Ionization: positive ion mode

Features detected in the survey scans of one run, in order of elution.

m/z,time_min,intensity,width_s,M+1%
186.963,2.94,2.2e1,6,-
185.168,2.94,1.3e1,4,-
358.210,2.95,1.6e1,2,-
158.963,2.96,4.7e1,7,-
235.063,2.97,5.0e1,3,-
359.235,2.97,3.3e1,5,-
115.078,2.98,2.8e1,4,-
345.149,2.98,1.7e1,3,-
130.969,3.00,3.6e1,27,-
433.255,3.00,1.1e1,5,-
158.002,3.01,1.8e1,5,-
239.152,3.02,4.9e1,4,-
102.094,3.02,2.2e1,16,-
114.078,3.02,1.3e1,3,-
114.972,3.03,1.2e1,6,-
584.213,3.05,1.1e1,4,-
253.129,3.07,5.7e1,3,-
450.157,3.08,3.3e1,6,-
186.965,3.08,1.6e1,5,-
116.074,3.09,1.8e1,9,-
128.957,3.09,2.7e1,20,-
318.167,3.09,2.3e1,2,-
158.964,3.10,5.1e1,11,-
348.180,3.11,2.3e1,3,-
309.143,3.14,2.6e1,2,-
130.967,3.14,2.5e1,7,-
112.964,3.17,1.0e1,5,-
263.149,3.19,5.0e1,3,-
146.063,3.19,4.6e1,4,-
130.059,3.19,1.7e1,5,-
102.091,3.20,1.6e1,3,-
295.169,3.22,3.2e1,3,-
128.953,3.23,3.1e1,15,-
743.207,3.24,2.4e1,3,-
102.093,3.26,2.1e1,7,-
186.957,3.26,1.7e1,6,-
130.971,3.28,2.6e1,13,-
190.093,3.28,1.8e1,4,-
744.206,3.28,1.5e1,3,-
128.957,3.30,2.7e1,6,-
773.211,3.30,1.2e1,4,-
419.126,3.31,4.1e1,4,-
169.055,3.31,1.9e1,4,-
700.160,3.32,1.5e1,3,-
155.006,3.33,2.9e1,6,-
300.196,3.34,1.5e1,4,-
205.092,3.34,1.4e1,3,-
263.145,3.35,4.4e1,3,-
227.168,3.35,3.6e1,3,-
186.967,3.36,2.1e1,5,-
102.089,3.37,1.9e1,4,-
743.206,3.38,2.9e1,8,-
551.931,3.39,3.5e1,3,96
389.242,3.39,3.4e1,4,-
743.222,3.39,2.2e1,6,-
599.172,3.40,5.5e1,3,-
116.075,3.40,1.1e1,7,-
130.967,3.42,3.4e1,4,-
128.954,3.42,2.6e1,7,-
111.021,3.43,3.0e1,4,-
100.510,3.44,1.0e1,6,-
158.967,3.45,5.2e1,22,-
693.099,3.46,4.5e1,3,-
130.971,3.48,3.0e1,7,-
128.957,3.48,3.9e1,18,-
158.964,3.50,5.4e1,9,-
259.113,3.51,3.4e1,4,-
141.959,3.52,5.7e1,4,-
115.969,3.52,1.3e1,12,-
111.981,3.52,1.1e1,6,-
603.303,3.53,1.4e1,2,-
403.228,3.53,1.3e1,4,-
100.510,3.53,1.0e1,11,-
102.094,3.54,4.2e1,4,-
595.305,3.54,2.5e1,3,-
263.143,3.54,2.5e1,5,-
163.100,3.55,6.1e1,2,-
457.125,3.55,5.2e1,3,-
127.080,3.55,4.8e1,3,-
342.185,3.55,3.6e1,5,-
377.183,3.56,1.5e1,3,-
144.085,3.57,1.8e1,3,-
147.046,3.57,1.2e1,5,-
727.210,3.58,1.1e1,4,-
597.162,3.59,4.6e1,4,-
636.065,3.59,1.2e1,3,-
1218.258,3.59,1.2e1,2,-
681.080,3.61,3.1e1,3,-
130.159,3.62,4.1e1,3,-
501.139,3.62,2.1e1,3,-
130.164,3.63,2.8e1,4,-
158.967,3.64,5.1e1,6,-
440.211,3.64,4.2e1,4,-
369.126,3.64,3.0e1,3,-
457.117,3.64,2.2e1,4,-
728.218,3.65,2.4e1,4,-
727.225,3.66,4.8e1,3,-
158.004,3.68,1.6e1,7,-
263.149,3.69,3.6e1,4,-
130.972,3.69,2.4e1,4,-
113.100,3.70,3.9e1,2,-
147.050,3.70,3.0e1,3,-
611.160,3.70,2.2e1,4,-
653.171,3.70,1.6e1,4,-
112.962,3.71,1.0e1,6,-
459.299,3.73,1.3e1,3,-
130.970,3.75,2.9e1,4,-
158.007,3.75,1.1e1,4,-
409.195,3.76,2.6e1,3,-
681.093,3.78,4.8e1,6,-
634.067,3.78,4.7e1,3,-
587.622,3.78,1.7e1,3,-
688.368,3.78,1.1e1,4,-
248.039,3.79,3.6e1,4,-
782.191,3.79,3.6e1,4,64
1739.449,3.79,2.3e1,4,-
1219.234,3.79,1.7e1,6,-
117.093,3.79,1.5e1,2,-
680.067,3.80,5.5e1,4,-
581.720,3.80,4.7e1,5,-
1183.292,3.80,2.9e1,5,-
724.066,3.80,2.6e1,4,-
598.157,3.80,2.5e1,5,-
405.176,3.80,2.5e1,3,-
249.046,3.80,2.4e1,4,-
293.121,3.81,5.8e1,3,-
1794.380,3.81,3.9e1,4,131
1217.221,3.81,3.7e1,6,-
680.079,3.81,5.3e1,6,-
675.105,3.82,1.8e1,6,-
676.081,3.82,1.4e1,3,-
603.141,3.83,5.9e1,6,-
681.079,3.83,5.6e1,5,-
615.142,3.83,3.0e1,4,-
608.617,3.84,5.6e1,5,77
635.076,3.84,4.5e1,8,-
409.196,3.84,3.3e1,4,-
1186.257,3.84,1.3e1,4,-
587.919,3.84,1.3e1,6,-
207.145,3.86,4.4e1,5,-
600.116,3.87,4.6e1,4,-
1183.265,3.88,4.3e1,3,-
569.164,3.88,3.9e1,4,-
618.074,3.88,2.6e1,3,-
1147.300,3.88,2.3e1,3,-
723.101,3.90,6.0e1,2,-
249.048,3.90,1.1e1,5,-
1832.462,3.92,6.1e1,2,-
649.122,3.92,2.5e1,3,-
333.044,3.93,2.6e1,4,-
130.975,3.93,2.0e1,5,-
111.018,3.94,1.2e1,4,-
488.284,3.95,1.5e1,4,-
787.213,3.96,5.1e1,4,-
436.184,3.96,3.4e1,5,-
263.150,3.96,1.9e1,5,-
349.148,3.97,1.7e1,4,-
113.969,3.97,4.8e1,12,-
130.968,3.97,2.7e1,4,-
557.263,3.97,1.5e1,4,-
158.964,3.98,5.0e1,8,-
291.181,3.98,4.3e1,3,-
341.140,3.98,2.5e1,4,-
334.149,3.98,2.2e1,3,-
431.248,3.98,1.8e1,3,-
583.172,3.99,2.6e1,3,-
394.200,3.99,2.2e1,3,-
622.271,4.00,2.7e1,2,-
191.146,4.02,4.8e1,3,-
127.077,4.03,4.1e1,3,-
660.812,4.03,3.7e1,2,-
353.202,4.03,2.2e1,3,-
580.140,4.03,1.7e1,3,-
664.077,4.04,5.4e1,5,-
591.623,4.04,3.4e1,4,-
1184.242,4.05,4.5e1,3,-
1748.396,4.05,4.1e1,3,-
568.807,4.06,6.0e1,3,-
566.515,4.06,5.9e1,4,-
565.724,4.06,5.7e1,4,-
1521.292,4.07,5.0e1,2,-
114.075,4.08,1.1e1,4,-
958.133,4.08,3.9e1,3,-
304.173,4.08,3.5e1,4,-
342.089,4.08,3.4e1,3,-
478.569,4.08,2.4e1,4,-
733.065,4.08,2.4e1,3,-
438.994,4.08,2.0e1,4,-
293.076,4.09,3.6e1,2,-
110.019,4.10,1.4e1,5,-
898.425,4.14,1.1e1,4,-
618.075,4.14,5.1e1,5,-
330.557,4.14,2.7e1,4,-
619.077,4.15,5.8e1,6,-
587.145,4.15,5.3e1,9,-
128.957,4.15,2.1e1,5,-
591.616,4.16,3.9e1,4,-
660.099,4.16,2.0e1,3,-
1723.472,4.16,1.3e1,3,-
468.244,4.16,1.2e1,3,-
1187.227,4.16,1.0e1,4,-
1212.224,4.16,1.0e1,3,-
551.150,4.17,6.1e1,2,38
603.122,4.17,2.7e1,4,-
700.381,4.18,2.0e1,3,-
535.164,4.19,3.0e1,5,-
186.960,4.19,1.8e1,8,-
331.165,4.19,1.5e1,3,-
114.074,4.19,1.1e1,7,-
582.162,4.19,1.4e1,3,-
159.107,4.20,2.8e1,3,-
373.250,4.20,2.5e1,3,-
102.093,4.20,2.4e1,4,-
177.059,4.21,3.8e1,4,-
155.007,4.21,2.3e1,8,-
577.161,4.21,1.8e1,3,-
389.185,4.21,1.4e1,5,-
757.219,4.22,5.1e1,4,-
330.241,4.22,2.4e1,2,-
613.162,4.23,1.9e1,3,-
548.243,4.24,1.9e1,3,-
186.966,4.25,1.7e1,7,-
102.095,4.26,1.4e1,3,-
617.155,4.28,6.1e1,4,-
1838.432,4.28,3.1e1,2,-
325.056,4.28,2.4e1,5,-
1213.317,4.28,2.1e1,3,-
633.135,4.29,3.1e1,4,-
558.267,4.29,1.8e1,3,-
435.234,4.29,1.5e1,5,-
622.124,4.29,1.2e1,3,-
128.109,4.30,3.4e1,3,-
540.201,4.31,2.5e1,2,-
102.091,4.32,2.2e1,3,-
113.966,4.33,5.2e1,16,-
186.957,4.33,2.3e1,7,-
568.114,4.33,1.4e1,5,-
593.162,4.34,4.8e1,2,-
359.233,4.34,2.7e1,3,-
130.968,4.35,2.5e1,14,-
110.021,4.35,1.1e1,5,-
452.233,4.37,5.9e1,2,-
426.031,4.37,5.1e1,3,-
613.165,4.38,1.1e1,6,-
811.148,4.39,2.8e1,3,-
519.235,4.39,1.7e1,5,-
666.098,4.41,1.1e1,3,-
801.201,4.41,5.7e1,5,-
373.255,4.41,4.1e1,3,-
429.220,4.41,2.9e1,4,-
803.206,4.41,2.4e1,3,-
809.196,4.41,2.2e1,3,-
591.267,4.41,2.0e1,3,-
785.198,4.42,6.0e1,3,-
1465.311,4.42,5.8e1,3,-
842.143,4.42,2.7e1,3,-
835.210,4.42,1.3e1,5,-
647.174,4.43,4.4e1,4,-
1466.345,4.43,2.8e1,4,-
219.104,4.44,5.4e1,4,-
804.435,4.45,4.3e1,4,-
177.061,4.45,1.8e1,11,-
155.039,4.45,1.7e1,4,-
578.158,4.45,1.1e1,4,-
209.084,4.46,2.3e1,4,-
571.132,4.46,1.4e1,4,-
570.136,4.46,4.9e1,2,-
804.772,4.46,2.4e1,4,102
577.163,4.47,3.6e1,6,-
111.020,4.47,3.1e1,6,-
186.965,4.47,2.2e1,4,-
113.968,4.48,5.6e1,16,-
736.758,4.48,5.2e1,4,152
130.972,4.48,2.9e1,4,-
612.184,4.48,2.3e1,6,-
158.966,4.50,6.1e1,20,-
771.229,4.50,3.4e1,3,-
359.237,4.51,2.2e1,4,-
112.018,4.51,1.8e1,7,-
111.982,4.51,1.3e1,6,-
654.154,4.52,3.2e1,3,-
809.086,4.52,1.2e1,5,-
113.966,4.52,5.4e1,6,-
716.148,4.52,4.4e1,3,-
128.955,4.52,2.9e1,29,-
201.013,4.53,1.4e1,6,-
111.988,4.53,1.3e1,6,-
593.167,4.54,5.4e1,3,-
667.109,4.54,1.3e1,4,-
211.098,4.54,1.3e1,5,-
564.361,4.55,2.7e1,3,-
962.276,4.56,1.3e1,4,-
344.263,4.57,2.6e1,3,-
632.350,4.58,2.8e1,3,-
841.144,4.58,2.1e1,3,-
610.174,4.58,2.1e1,8,-
461.772,4.59,5.8e1,2,-
819.217,4.59,3.9e1,4,-
130.970,4.60,3.2e1,10,-
285.179,4.61,2.9e1,5,-
801.198,4.61,1.2e1,4,-
481.241,4.62,3.9e1,3,-
102.093,4.62,2.4e1,23,-
107.073,4.62,2.2e1,3,-
115.968,4.62,1.3e1,16,-
613.140,4.62,1.2e1,4,-
235.182,4.62,1.2e1,4,-
370.254,4.63,4.9e1,4,-
683.162,4.63,2.4e1,3,-
611.178,4.63,5.1e1,4,-
437.995,4.63,2.5e1,4,-
359.150,4.64,2.3e1,4,-
847.229,4.64,1.9e1,3,-
358.147,4.66,4.0e1,3,-
677.211,4.66,2.1e1,6,-
158.005,4.66,1.3e1,4,-
577.157,4.67,5.8e1,4,-
407.176,4.67,2.8e1,3,-
289.994,4.67,1.5e1,4,-
609.193,4.68,5.4e1,5,-
318.191,4.68,3.4e1,2,-
158.967,4.68,5.8e1,12,-
111.020,4.70,3.7e1,13,-
130.966,4.70,2.7e1,3,-
154.999,4.70,2.3e1,8,-
448.102,4.72,6.0e1,4,-
110.021,4.73,1.3e1,5,-
437.996,4.74,1.8e1,3,-
112.014,4.74,1.3e1,4,-
182.996,4.74,1.0e1,7,-
113.965,4.74,5.4e1,5,-
831.251,4.74,3.9e1,4,-
565.168,4.74,1.6e1,5,-
111.984,4.74,1.1e1,5,-
478.118,4.75,1.4e1,2,-
344.255,4.76,5.1e1,3,-
128.958,4.76,3.5e1,8,-
186.964,4.76,2.7e1,6,-
110.024,4.77,1.5e1,2,-
355.122,4.79,1.6e1,5,-
115.965,4.79,1.1e1,5,-
128.953,4.80,2.7e1,9,-
689.198,4.83,1.2e1,3,-
147.048,4.84,5.9e1,3,-
679.103,4.84,3.2e1,3,-
165.062,4.84,1.4e1,2,-
811.160,4.84,1.1e1,4,-
827.682,4.85,4.5e1,2,-
564.231,4.85,1.6e1,6,-
565.165,4.86,5.3e1,3,-
813.192,4.86,4.3e1,4,-
433.127,4.86,2.1e1,3,-
423.224,4.86,1.9e1,2,-
826.135,4.87,5.2e1,4,-
787.242,4.87,2.1e1,5,-
1594.347,4.88,5.9e1,3,115
414.069,4.88,2.3e1,3,-
413.072,4.89,5.0e1,4,-
798.169,4.89,4.6e1,3,-
113.965,4.90,4.8e1,5,-
596.167,4.91,2.1e1,2,-
111.982,4.91,1.7e1,4,-
677.203,4.92,3.5e1,7,-
706.311,4.92,2.2e1,4,-
643.216,4.92,1.2e1,3,-
128.955,4.93,3.5e1,30,-
321.070,4.93,3.1e1,4,-
155.006,4.93,2.4e1,6,-
207.073,4.93,1.9e1,3,-
102.094,4.93,1.9e1,8,-
100.512,4.93,1.1e1,10,-
707.221,4.94,1.5e1,4,-
112.018,4.95,2.2e1,11,-
115.964,4.95,1.1e1,7,-
314.292,4.96,2.3e1,4,-
186.958,4.96,1.8e1,7,-
569.205,4.96,1.8e1,4,-
130.970,4.98,3.9e1,25,-
690.215,4.98,3.9e1,4,49
347.079,4.98,3.6e1,2,-
273.178,4.98,1.2e1,6,-
804.240,4.99,1.3e1,4,-
115.968,5.01,1.8e1,5,-
515.195,5.01,2.6e1,4,-
493.137,5.02,3.9e1,4,-
733.143,5.02,1.9e1,4,-
201.008,5.02,1.5e1,6,-
1138.668,5.02,1.1e1,4,-
1277.396,5.03,4.1e1,2,-
534.230,5.03,2.7e1,3,-
738.117,5.04,5.4e1,4,-
643.215,5.04,3.1e1,4,-
655.204,5.06,5.8e1,3,-
186.963,5.06,2.2e1,5,-
1072.346,5.07,1.3e1,3,-
509.130,5.08,3.0e1,5,-
110.021,5.08,1.5e1,24,-
154.998,5.09,2.2e1,3,-
201.013,5.09,1.3e1,7,-
111.022,5.10,3.9e1,14,-
